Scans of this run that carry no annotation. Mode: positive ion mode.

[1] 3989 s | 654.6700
idx  Mass  rel_int
1  634.930  22
2  635.971  342
3  636.912  1000
4  637.965  24

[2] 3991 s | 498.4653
idx  Mass  rel_int
1  408.680  1000

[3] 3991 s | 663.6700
idx  Mass  rel_int
1  551.552  134
2  603.819  23
3  607.585  1000
4  608.312  28
5  635.985  23
6  644.921  89
7  645.921  304
8  646.930  63

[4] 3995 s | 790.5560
idx  Mass  rel_int
1  184.098  82
2  605.735  1000
3  606.723  24
4  772.001  62
5  772.996  71
6  774.029  28

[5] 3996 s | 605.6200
idx  Mass  rel_int
1  492.903  31
2  521.835  33
3  529.903  49
4  531.766  63
5  547.709  147
6  548.904  37
7  549.794  70
8  555.842  31
9  569.857  353
10  573.872  46
11  575.874  635
12  586.907  160
13  587.837  1000
14  588.810  370

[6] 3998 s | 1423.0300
idx  Mass  rel_int
1  547.739  205
2  573.801  336
3  574.671  419
4  575.769  262
5  576.744  154
6  821.950  225
7  822.841  428
8  847.677  799
9  848.862  1000
10  849.777  775
11  850.761  804
12  875.859  197
13  876.904  267
14  1404.984  221

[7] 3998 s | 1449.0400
idx  Mass  rel_int
1  575.715  315
2  847.154  416
3  847.796  350
4  848.709  498
5  854.877  350
6  855.829  329
7  871.779  747
8  872.826  303
9  873.829  741
10  874.789  1000
11  875.873  726
12  876.895  534
13  882.838  304
14  1431.626  438

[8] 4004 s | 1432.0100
idx  Mass  rel_int
1  604.795  809
2  644.052  516
3  731.294  538
4  855.950  844
5  857.715  467
6  881.839  712
7  885.914  475
8  896.131  497
9  1004.261  466
10  1263.362  491
11  1295.406  510
12  1319.567  508
13  1414.374  1000
14  1417.056  605

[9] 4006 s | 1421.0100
idx  Mass  rel_int
1  547.159  246
2  563.202  218
3  817.718  372
4  835.012  621
5  899.938  306
6  920.317  336
7  1031.462  1000
8  1078.934  933
9  1139.668  291
10  1183.720  472
11  1239.786  359
12  1245.421  441
13  1385.764  515
14  1403.405  317

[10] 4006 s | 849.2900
idx  Mass  rel_int
1  149.045  712
2  221.084  1000
3  222.085  366
4  223.081  314
5  225.043  940
6  226.043  332
7  227.038  247
8  239.095  575
9  240.095  278
10  274.969  373
11  295.102  203
12  299.061  397
13  300.063  222
14  575.505  220

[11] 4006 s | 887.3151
idx  Mass  rel_int
1  106.954  38
2  123.149  31
3  182.188  29
4  184.073  1000
5  185.077  122
6  220.225  30
7  264.755  30
8  417.726  30
9  440.831  29
10  463.817  28
11  665.104  35
12  666.956  36
13  719.265  26
14  719.333  27

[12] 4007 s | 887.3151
idx  Mass  rel_int
1  184.191  90
2  549.701  94
3  613.712  86
4  775.006  98
5  800.031  94
6  827.079  78
7  828.078  73
8  829.145  77
9  830.982  99
10  851.778  136
11  855.434  96
12  869.132  1000
13  870.091  755
14  870.988  106

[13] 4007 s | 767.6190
idx  Mass  rel_int
1  515.553  91
2  539.708  124
3  636.948  92
4  651.011  115
5  662.967  86
6  693.920  129
7  707.848  89
8  708.970  93
9  709.929  213
10  710.812  175
11  711.753  980
12  749.088  410
13  749.927  1000
14  750.692  129

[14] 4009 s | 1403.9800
idx  Mass  rel_int
1  801.992  182
2  815.900  211
3  830.026  142
4  852.918  215
5  853.701  199
6  979.604  166
7  986.304  214
8  1062.168  126
9  1073.234  123
10  1156.642  213
11  1162.644  146
12  1328.515  154
13  1344.432  190
14  1386.360  1000

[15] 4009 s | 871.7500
idx  Mass  rel_int
1  184.133  1000
2  185.108  127
3  186.123  36
4  589.790  40
5  615.696  145
6  686.880  80
7  758.898  69
8  812.061  31
9  813.076  38
10  814.101  41
11  815.998  39
12  853.203  175
13  854.077  625
14  855.114  36

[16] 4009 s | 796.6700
idx  Mass  rel_int
1  148.047  38
2  149.060  42
3  161.846  35
4  164.116  37
5  184.073  1000
6  216.048  33
7  219.958  33
8  355.286  35
9  444.450  33
10  489.263  40
11  523.355  40
12  698.518  36
13  745.499  41
14  778.704  158

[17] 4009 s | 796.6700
idx  Mass  rel_int
1  184.152  91
2  475.411  75
3  495.563  78
4  629.772  70
5  655.860  231
6  685.021  65
7  709.857  120
8  740.788  266
9  751.856  380
10  763.826  178
11  765.082  72
12  778.272  270
13  779.005  1000
14  779.844  218

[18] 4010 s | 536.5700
idx  Mass  rel_int
1  281.248  97
2  503.306  210
3  517.797  98
4  519.069  1000
5  519.848  102

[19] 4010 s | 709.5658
idx  Mass  rel_int
1  127.075  58
2  482.456  21
3  541.379  211
4  542.383  198
5  597.443  657
6  598.446  770
7  653.504  696
8  654.509  1000

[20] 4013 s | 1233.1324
idx  Mass  rel_int
1  309.314  772
2  524.819  789
3  603.839  359
4  621.725  1000
5  622.641  414
6  630.728  411
7  645.909  466
8  648.786  366
9  672.737  826
10  682.120  427
11  683.028  832
12  1121.307  502
13  1201.280  452
14  1215.431  791

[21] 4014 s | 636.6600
idx  Mass  rel_int
1  281.342  38
2  576.834  31
3  578.875  24
4  580.795  71
5  590.820  33
6  594.881  21
7  600.831  29
8  601.794  47
9  602.942  20
10  607.897  21
11  617.975  64
12  618.853  1000
13  619.785  139

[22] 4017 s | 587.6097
idx  Mass  rel_int
1  149.104  34
2  167.192  71
3  191.225  71
4  335.401  33
5  529.721  90
6  530.704  35
7  531.770  71
8  543.810  39
9  545.718  33
10  551.787  96
11  559.830  30
12  568.983  97
13  569.773  1000
14  570.741  60

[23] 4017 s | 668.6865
idx  Mass  rel_int
1  380.671  95
2  408.675  45
3  454.753  84
4  537.814  41
5  550.842  215
6  551.839  854
7  552.804  38
8  608.891  55
9  612.790  50
10  633.044  65
11  634.936  106
12  649.892  92
13  650.927  1000
14  651.855  566

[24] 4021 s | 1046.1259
idx  Mass  rel_int
1  106.910  40
2  431.303  104
3  459.335  309
4  463.910  42
5  485.353  49
6  487.365  1000
7  496.544  346
8  507.542  45
9  522.565  176
10  524.580  144
11  550.588  332
12  604.475  43
13  906.365  38
14  933.660  62

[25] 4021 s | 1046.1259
idx  Mass  rel_int
1  459.545  423
2  487.578  1000
3  488.742  88
4  496.734  316
5  522.842  358
6  524.770  199
7  550.856  499
8  588.795  66
9  604.808  120
10  707.906  67
11  934.008  85
12  1010.643  65
13  1028.231  567
14  1029.419  96

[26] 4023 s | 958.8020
idx  Mass  rel_int
1  575.682  113
2  603.691  332
3  625.828  93
4  641.805  336
5  659.807  119
6  896.014  92
7  906.089  370
8  908.032  1000
9  923.270  178
10  924.049  968
11  925.091  91
12  940.364  336
13  941.166  719
14  942.024  136

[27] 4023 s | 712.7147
idx  Mass  rel_int
1  438.517  124
2  467.657  140
3  481.717  122
4  580.821  326
5  581.872  511
6  607.785  188
7  611.913  225
8  653.895  499
9  654.909  806
10  655.778  447
11  656.719  684
12  693.945  958
13  694.918  1000
14  695.875  248

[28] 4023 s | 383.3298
idx  Mass  rel_int
1  107.147  346
2  135.122  201
3  157.187  1000
4  183.211  182
5  201.257  165
6  239.980  161
7  327.346  873
8  337.408  203
9  347.894  227
10  366.375  873

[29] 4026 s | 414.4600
idx  Mass  rel_int
1  114.128  23
2  282.315  258
3  283.318  706
4  284.322  212
5  285.334  342
6  286.337  97
7  300.325  345
8  301.329  1000
9  302.332  371

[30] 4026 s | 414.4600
idx  Mass  rel_int
1  287.149  23
2  302.341  1000
3  303.242  38
4  368.697  87
5  396.458  28

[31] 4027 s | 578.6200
idx  Mass  rel_int
1  480.692  464
2  503.789  52
3  519.746  80
4  520.872  100
5  521.801  116
6  522.673  88
7  535.845  95
8  536.753  59
9  541.839  51
10  542.786  54
11  543.770  92
12  559.777  467
13  560.811  1000
14  561.849  264

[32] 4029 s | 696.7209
idx  Mass  rel_int
1  422.737  102
2  436.676  45
3  450.666  37
4  468.653  741
5  482.691  103
6  496.793  32
7  636.883  55
8  640.768  49
9  650.962  47
10  661.924  66
11  663.021  40
12  678.028  71
13  678.962  1000
14  679.887  85

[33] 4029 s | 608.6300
idx  Mass  rel_int
1  552.658  43
2  579.918  25
3  589.852  45
4  590.884  1000
5  591.820  80

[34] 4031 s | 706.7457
idx  Mass  rel_int
1  95.085  34
2  97.101  36
3  109.101  37
4  111.116  30
5  123.117  31
6  184.073  1000
7  185.077  22
8  356.388  31
9  385.235  32
10  398.399  39
11  688.680  41
12  706.740  414

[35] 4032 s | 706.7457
idx  Mass  rel_int
1  184.091  216
2  580.763  39
3  646.851  60
4  648.894  360
5  649.800  42
6  650.879  43
7  660.960  48
8  661.926  28
9  670.984  65
10  671.941  43
11  678.936  38
12  687.957  516
13  688.926  1000
14  689.878  310

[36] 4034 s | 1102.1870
idx  Mass  rel_int
1  473.524  148
2  501.544  231
3  514.555  70
4  515.615  159
5  517.627  108
6  524.856  168
7  538.799  354
8  541.581  76
9  550.786  1000
10  551.765  418
11  552.787  986
12  564.818  371
13  578.866  295
14  1084.329  279

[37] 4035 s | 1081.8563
idx  Mass  rel_int
1  494.558  300
2  520.506  224
3  521.531  273
4  539.845  197
5  541.937  216
6  604.781  323
7  781.888  288
8  969.147  232
9  970.260  200
10  1022.359  225
11  1049.247  305
12  1050.277  527
13  1063.304  751
14  1064.263  1000

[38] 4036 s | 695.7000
idx  Mass  rel_int
1  424.487  359
2  425.523  124
3  550.779  194
4  564.888  239
5  632.876  95
6  634.976  76
7  635.938  65
8  637.797  59
9  639.693  469
10  659.874  63
11  660.903  86
12  676.918  856
13  677.905  1000
14  678.909  145

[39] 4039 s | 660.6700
idx  Mass  rel_int
1  293.037  37
2  630.843  141
3  641.871  71
4  642.875  1000
5  643.808  26

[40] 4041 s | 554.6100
idx  Mass  rel_int
1  535.925  1000
2  536.909  76

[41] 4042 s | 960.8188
idx  Mass  rel_int
1  577.707  399
2  603.811  154
3  605.903  96
4  643.743  314
5  879.839  88
6  898.105  146
7  908.041  256
8  910.130  940
9  925.193  139
10  926.055  1000
11  926.992  106
12  942.148  179
13  943.126  803
14  944.129  540

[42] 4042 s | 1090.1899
idx  Mass  rel_int
1  282.315  112
2  296.331  313
3  300.326  41
4  487.366  28
5  520.580  63
6  524.576  22
7  528.400  20
8  534.596  60
9  538.591  981
10  539.594  54
11  551.594  30
12  552.607  1000
13  553.609  25

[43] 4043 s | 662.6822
idx  Mass  rel_int
1  602.848  25
2  606.814  23
3  620.865  33
4  626.846  22
5  631.999  34
6  632.861  76
7  643.903  249
8  644.871  1000
9  645.823  64

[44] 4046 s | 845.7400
idx  Mass  rel_int
1  184.120  1000
2  185.190  75
3  186.087  33
4  589.720  43
5  659.905  53
6  660.829  532
7  704.968  89
8  786.024  30
9  787.963  35
10  789.916  33
11  810.132  30
12  827.086  112
13  828.008  452
14  829.022  31

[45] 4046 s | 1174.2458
idx  Mass  rel_int
1  267.268  633
2  295.300  45
3  310.759  31
4  323.330  483
5  508.806  32
6  515.587  38
7  552.607  972
8  622.693  1000
9  680.868  35
10  759.111  37
11  1040.729  35
12  1049.829  33
13  1138.574  31
14  1162.776  43

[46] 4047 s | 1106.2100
idx  Mass  rel_int
1  296.331  32
2  297.334  28
3  535.604  21
4  552.607  511
5  553.610  1000
6  554.614  515

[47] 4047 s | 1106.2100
idx  Mass  rel_int
1  552.888  518
2  553.857  1000
3  554.804  489
4  555.449  37

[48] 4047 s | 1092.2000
idx  Mass  rel_int
1  296.331  53
2  297.335  41
3  521.583  20
4  538.591  497
5  539.594  965
6  540.598  468
7  552.607  516
8  553.610  1000
9  554.613  487

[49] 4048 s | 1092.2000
idx  Mass  rel_int
1  538.812  622
2  539.777  963
3  540.755  291
4  552.797  687
5  553.781  1000
6  554.763  321

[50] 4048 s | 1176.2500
idx  Mass  rel_int
1  552.803  114
2  553.808  141
3  554.827  76
4  622.912  435
5  623.875  1000
6  624.860  691

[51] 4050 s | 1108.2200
idx  Mass  rel_int
1  296.331  29
2  297.335  40
3  552.607  173
4  553.610  712
5  554.614  1000
6  555.617  713
7  556.619  150

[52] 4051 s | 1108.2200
idx  Mass  rel_int
1  552.869  154
2  553.851  686
3  554.831  1000
4  555.799  631
5  556.776  167

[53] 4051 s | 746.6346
idx  Mass  rel_int
1  184.150  100
2  552.840  1000
3  605.752  210
4  727.994  46
5  728.964  145
6  729.906  23

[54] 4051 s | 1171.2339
idx  Mass  rel_int
1  554.696  388
2  568.821  365
3  584.397  344
4  585.756  305
5  610.735  478
6  617.880  323
7  618.809  210
8  619.991  740
9  1059.173  386
10  1099.093  202
11  1111.286  210
12  1127.155  193
13  1139.420  222
14  1153.256  1000

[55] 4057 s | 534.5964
idx  Mass  rel_int
1  242.245  76
2  268.744  443
3  282.687  1000
4  283.773  331
5  310.729  86
6  324.853  638
7  325.726  143
8  352.740  200
9  353.866  184
10  490.995  88
11  492.850  84
12  516.017  107
13  518.105  150
14  519.710  107

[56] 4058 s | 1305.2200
idx  Mass  rel_int
1  552.888  666
2  646.008  251
3  720.734  269
4  727.888  308
5  751.980  229
6  753.037  361
7  754.130  500
8  1015.216  225
9  1131.227  225
10  1193.182  318
11  1196.886  289
12  1244.124  298
13  1274.665  302
14  1287.402  1000

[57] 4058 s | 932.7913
idx  Mass  rel_int
1  106.916  59
2  184.073  1000
3  221.794  61
4  254.794  64
5  260.147  61
6  389.053  60
7  443.071  63
8  471.129  57
9  484.040  70
10  593.312  68
11  634.834  55
12  651.419  60
13  791.081  59
14  867.542  61

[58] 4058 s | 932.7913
idx  Mass  rel_int
1  577.778  550
2  579.687  98
3  605.752  251
4  631.812  222
5  633.597  164
6  641.555  90
7  870.193  107
8  876.975  89
9  880.083  248
10  882.031  607
11  897.968  751
12  914.116  263
13  915.040  1000
14  916.094  365

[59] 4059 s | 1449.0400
idx  Mass  rel_int
1  625.678  246
2  821.721  306
3  847.822  412
4  848.877  448
5  849.760  309
6  850.642  489
7  853.905  279
8  854.843  363
9  855.604  797
10  862.828  292
11  872.754  1000
12  873.766  930
13  874.725  550
14  1430.404  318

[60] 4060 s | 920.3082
idx  Mass  rel_int
1  149.045  571
2  167.055  232
3  221.084  1000
4  225.042  890
5  239.094  616
6  281.051  261
7  285.011  47
8  295.103  296
9  299.061  483
10  313.113  57
11  355.069  135
12  359.026  51
13  369.122  98
14  552.606  46

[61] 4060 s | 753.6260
idx  Mass  rel_int
1  585.443  130
2  641.505  1000
3  697.567  337
4  753.621  47

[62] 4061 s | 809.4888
idx  Mass  rel_int
1  340.197  491
2  418.414  79
3  434.142  71
4  436.512  76
5  684.694  86
6  686.035  89
7  749.813  408
8  750.878  439
9  751.889  104
10  753.936  499
11  765.869  73
12  791.121  348
13  792.107  1000
14  792.756  512

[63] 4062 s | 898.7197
idx  Mass  rel_int
1  184.101  1000
2  184.780  168
3  614.787  110
4  615.727  137
5  616.798  247
6  634.797  64
7  641.879  73
8  713.939  225
9  838.237  63
10  839.052  80
11  841.063  138
12  880.176  496
13  881.103  551
14  882.097  107

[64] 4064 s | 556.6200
idx  Mass  rel_int
1  269.302  18
2  283.318  24
3  296.331  208
4  297.334  557
5  298.338  701
6  299.341  296
7  301.330  62
8  302.332  57
9  303.334  31
10  535.598  18
11  537.607  319
12  538.609  94
13  556.621  1000

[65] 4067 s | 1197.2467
idx  Mass  rel_int
1  585.731  352
2  593.705  332
3  595.702  289
4  608.862  264
5  611.751  553
6  613.700  447
7  621.933  264
8  637.758  361
9  640.844  266
10  646.974  983
11  991.223  265
12  1138.405  657
13  1166.376  350
14  1180.343  1000

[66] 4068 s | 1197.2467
idx  Mass  rel_int
1  537.757  300
2  582.652  270
3  583.641  268
4  594.715  304
5  609.626  287
6  610.610  818
7  612.762  504
8  635.916  322
9  636.787  432
10  885.048  246
11  1138.195  348
12  1139.293  552
13  1161.137  314
14  1179.476  1000

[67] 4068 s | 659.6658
idx  Mass  rel_int
1  491.705  57
2  505.808  48
3  519.729  57
4  533.846  58
5  561.871  50
6  571.803  53
7  599.758  56
8  601.684  110
9  603.799  97
10  613.879  60
11  623.968  108
12  640.953  88
13  641.898  1000
14  642.830  54

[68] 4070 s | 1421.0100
idx  Mass  rel_int
1  552.862  552
2  782.687  519
3  791.855  371
4  818.920  550
5  836.838  615
6  846.873  1000
7  848.416  884
8  853.684  471
9  868.014  517
10  869.937  600
11  871.808  450
12  1389.623  423
13  1402.690  775
14  1403.549  757

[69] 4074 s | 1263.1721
idx  Mass  rel_int
1  552.788  271
2  553.846  204
3  603.784  220
4  660.614  204
5  661.606  325
6  679.617  222
7  703.087  215
8  712.101  229
9  712.978  440
10  1000.511  174
11  1204.516  168
12  1228.504  237
13  1246.389  1000
14  1247.511  168

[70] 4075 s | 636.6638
idx  Mass  rel_int
1  352.425  55
2  523.715  91
3  576.807  34
4  578.830  168
5  580.731  36
6  590.843  522
7  592.905  43
8  600.847  30
9  601.864  92
10  602.898  34
11  606.946  42
12  618.184  58
13  618.861  1000
14  619.811  275

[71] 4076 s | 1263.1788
idx  Mass  rel_int
1  520.013  155
2  552.929  658
3  577.796  147
4  602.979  212
5  603.839  474
6  658.861  226
7  660.811  253
8  680.902  154
9  709.959  151
10  711.066  321
11  712.011  274
12  1231.534  242
13  1245.431  1000
14  1247.764  259

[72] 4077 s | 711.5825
idx  Mass  rel_int
1  543.396  162
2  599.458  1000
3  655.521  224
4  711.587  25

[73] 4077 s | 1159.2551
idx  Mass  rel_int
1  282.315  42
2  296.331  328
3  300.326  365
4  338.378  38
5  352.393  104
6  356.388  172
7  534.598  61
8  552.607  973
9  553.611  77
10  557.440  43
11  590.657  85
12  606.652  71
13  607.656  126
14  608.668  1000

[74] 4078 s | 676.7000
idx  Mass  rel_int
1  616.932  54
2  618.980  46
3  619.946  26
4  620.821  128
5  623.960  39
6  631.009  53
7  640.922  76
8  641.902  167
9  645.003  72
10  648.940  111
11  657.903  150
12  658.931  1000
13  659.894  966
14  660.583  59

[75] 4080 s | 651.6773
idx  Mass  rel_int
1  596.931  46
2  616.899  1000
3  617.921  33
4  618.907  162
5  633.926  49
6  634.928  417
7  635.908  68

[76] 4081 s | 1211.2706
idx  Mass  rel_int
1  552.769  422
2  585.690  285
3  607.666  234
4  609.690  263
5  623.890  410
6  625.676  581
7  626.686  253
8  627.702  204
9  629.799  204
10  874.002  274
11  1053.745  339
12  1138.129  446
13  1152.358  299
14  1194.452  1000

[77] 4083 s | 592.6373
idx  Mass  rel_int
1  494.752  231
2  573.833  220
3  574.813  1000
4  575.850  352

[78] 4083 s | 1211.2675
idx  Mass  rel_int
1  582.728  229
2  596.630  167
3  600.701  194
4  606.471  144
5  607.771  149
6  608.782  274
7  610.294  168
8  623.753  402
9  624.717  838
10  650.688  460
11  873.055  146
12  943.153  186
13  1137.889  173
14  1193.310  1000

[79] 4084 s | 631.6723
idx  Mass  rel_int
1  463.674  33
2  505.796  35
3  518.801  35
4  519.803  70
5  533.809  43
6  547.675  44
7  557.856  36
8  573.798  58
9  575.769  59
10  595.817  61
11  599.842  447
12  612.926  63
13  613.890  1000
14  614.877  56

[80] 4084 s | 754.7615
idx  Mass  rel_int
1  364.432  49
2  365.378  32
3  392.437  22
4  642.786  27
5  643.765  70
6  695.748  21
7  696.759  29
8  697.856  38
9  698.806  237
10  699.767  1000
11  719.945  24
12  736.971  34
13  737.920  366
14  738.945  22

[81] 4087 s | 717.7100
idx  Mass  rel_int
1  576.803  79
2  643.947  47
3  657.881  46
4  659.115  31
5  659.993  63
6  660.852  161
7  661.835  1000
8  671.953  102
9  681.968  78
10  685.926  37
11  688.002  30
12  698.961  248
13  699.949  877
14  700.890  81

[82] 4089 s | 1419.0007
idx  Mass  rel_int
1  719.954  349
2  816.924  400
3  843.824  537
4  844.622  379
5  854.013  453
6  871.918  587
7  872.699  348
8  1173.466  365
9  1301.533  486
10  1342.717  353
11  1345.495  545
12  1366.339  379
13  1383.254  352
14  1401.552  1000

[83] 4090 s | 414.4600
idx  Mass  rel_int
1  359.127  1000
2  396.344  108

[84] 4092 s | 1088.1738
idx  Mass  rel_int
1  473.492  62
2  486.495  55
3  501.532  1000
4  502.584  100
5  527.605  34
6  529.556  37
7  536.724  94
8  538.807  51
9  552.772  88
10  750.812  38
11  823.957  35
12  1046.076  36
13  1070.210  109
14  1071.154  44

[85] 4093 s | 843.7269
idx  Mass  rel_int
1  184.093  926
2  507.677  24
3  574.700  24
4  602.752  33
5  657.848  35
6  658.821  466
7  784.030  61
8  785.958  48
9  787.743  143
10  798.038  28
11  808.159  92
12  825.131  218
13  826.083  1000
14  827.003  147

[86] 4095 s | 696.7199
idx  Mass  rel_int
1  394.652  50
2  408.766  91
3  440.671  231
4  454.771  86
5  468.735  65
6  578.975  49
7  579.951  52
8  608.985  62
9  632.004  69
10  661.933  82
11  662.930  72
12  677.862  72
13  678.970  1000
14  680.021  134

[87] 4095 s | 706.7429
idx  Mass  rel_int
1  184.130  84
2  648.913  78
3  670.960  84
4  688.051  159
5  688.965  1000
6  689.936  261

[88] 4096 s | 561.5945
idx  Mass  rel_int
1  165.175  69
2  338.661  85
3  417.685  44
4  421.672  142
5  435.681  136
6  449.743  114
7  463.702  109
8  477.804  118
9  491.803  146
10  505.739  147
11  515.765  83
12  525.765  72
13  542.880  120
14  543.826  1000

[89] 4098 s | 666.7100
idx  Mass  rel_int
1  203.218  60
2  592.911  62
3  594.872  86
4  595.881  110
5  603.881  53
6  605.843  124
7  606.905  64
8  610.687  97
9  613.919  97
10  630.910  221
11  631.880  941
12  647.956  126
13  648.899  1000
14  649.871  625

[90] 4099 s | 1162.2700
idx  Mass  rel_int
1  296.332  39
2  297.333  26
3  300.326  101
4  301.329  56
5  356.388  37
6  357.392  41
7  552.606  322
8  553.610  605
9  554.614  264
10  608.669  450
11  609.672  1000
12  610.676  519

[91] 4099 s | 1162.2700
idx  Mass  rel_int
1  552.847  258
2  553.839  443
3  554.844  193
4  608.935  482
5  609.922  1000
6  610.895  585

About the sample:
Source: Homo sapiens
MS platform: LTQ Orbitrap Velos
Treatment: icMERS-CoV infection
Time: 24 h
Material: primary human airway epithelial cells
Method: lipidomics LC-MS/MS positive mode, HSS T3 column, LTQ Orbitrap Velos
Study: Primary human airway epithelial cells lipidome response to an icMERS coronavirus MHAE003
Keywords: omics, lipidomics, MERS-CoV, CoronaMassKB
